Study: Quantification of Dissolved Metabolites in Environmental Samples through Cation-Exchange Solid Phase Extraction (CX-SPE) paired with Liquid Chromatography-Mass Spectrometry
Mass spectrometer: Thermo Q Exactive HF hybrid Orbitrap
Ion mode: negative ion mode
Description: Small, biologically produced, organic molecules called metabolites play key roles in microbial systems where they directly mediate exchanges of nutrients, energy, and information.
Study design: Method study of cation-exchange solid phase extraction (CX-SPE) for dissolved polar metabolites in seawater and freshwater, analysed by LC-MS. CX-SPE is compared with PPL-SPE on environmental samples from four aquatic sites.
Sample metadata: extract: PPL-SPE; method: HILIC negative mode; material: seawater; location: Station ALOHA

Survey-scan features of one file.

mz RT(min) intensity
170.101 4.98 3.7e4
135.097 5.00 2.2e5
390.176 5.00 8.2e4
164.065 5.00 8.2e4
232.084 5.00 5.0e4
162.030 5.00 4.1e4
295.094 5.00 3.9e4
191.057 5.03 6.9e4
226.010 5.03 4.3e4
198.954 5.03 4.2e4
126.030 5.03 4.0e4
141.066 5.03 3.8e4
61.005 5.04 4.2e4
136.103 5.04 3.7e4
164.071 5.06 2.1e5
167.053 5.06 1.1e5
168.066 5.06 4.0e4
76.987 5.07 9.3e4
94.004 5.07 4.7e4
132.020 5.07 4.1e4
285.099 5.07 4.0e4
94.962 5.11 4.4e4
123.067 5.12 1.7e5
172.070 5.12 5.5e4
148.113 5.12 4.8e4
112.051 5.12 4.2e4
216.052 5.12 4.1e4
122.054 5.12 3.9e4
115.029 5.14 9.0e4
151.062 5.14 9.0e4
134.046 5.14 7.3e4
158.035 5.14 5.6e4
121.059 5.14 4.7e4
131.043 5.14 4.0e4
115.050 5.14 3.9e4
257.240 5.15 4.3e4
239.113 5.17 4.9e4
172.121 5.18 9.7e4
149.076 5.18 4.6e4
167.053 5.20 1.2e5
61.027 5.20 7.6e4
164.035 5.20 4.6e4
386.183 5.22 5.0e4
220.084 5.23 5.7e4
205.073 5.23 5.6e4
195.067 5.23 4.4e4
146.072 5.25 2.2e5
189.078 5.25 2.2e5
172.062 5.25 2.1e5
174.078 5.25 1.3e5
160.062 5.25 1.3e5
148.062 5.25 1.1e5
164.046 5.25 8.2e4
227.105 5.25 7.4e4
137.046 5.25 7.0e4
242.105 5.25 6.0e4
159.030 5.25 5.9e4
269.116 5.25 5.3e4
207.088 5.25 4.2e4
157.012 5.26 4.0e4
94.962 5.28 5.4e4
61.004 5.28 5.3e4
166.014 5.28 3.9e4
244.084 5.31 3.9e4
138.066 5.33 2.5e5
162.078 5.33 2.2e5
202.073 5.33 2.1e5
108.019 5.33 2.1e5
123.067 5.33 1.9e5
160.051 5.33 1.7e5
161.046 5.33 1.6e5
134.072 5.33 1.5e5
119.024 5.33 1.4e5
167.053 5.33 1.3e5
69.008 5.33 1.3e5
104.024 5.33 1.3e5
165.078 5.33 1.2e5
142.040 5.33 1.0e5
94.040 5.33 1.0e5
151.062 5.33 9.0e4
187.073 5.33 8.6e4
117.045 5.33 8.5e4
76.003 5.33 7.1e4
140.046 5.33 6.6e4
117.020 5.33 6.0e4
149.083 5.33 6.0e4
170.046 5.33 5.7e4
223.074 5.33 5.3e4
176.094 5.33 5.3e4
172.051 5.33 5.2e4
137.071 5.33 4.6e4
227.305 5.33 4.2e4
148.070 5.33 4.1e4
182.047 5.33 4.0e4
189.089 5.33 4.0e4
123.030 5.33 3.8e4
131.061 5.33 3.8e4
61.001 5.34 2.3e5
149.054 5.36 5.2e4
94.004 5.36 4.5e4
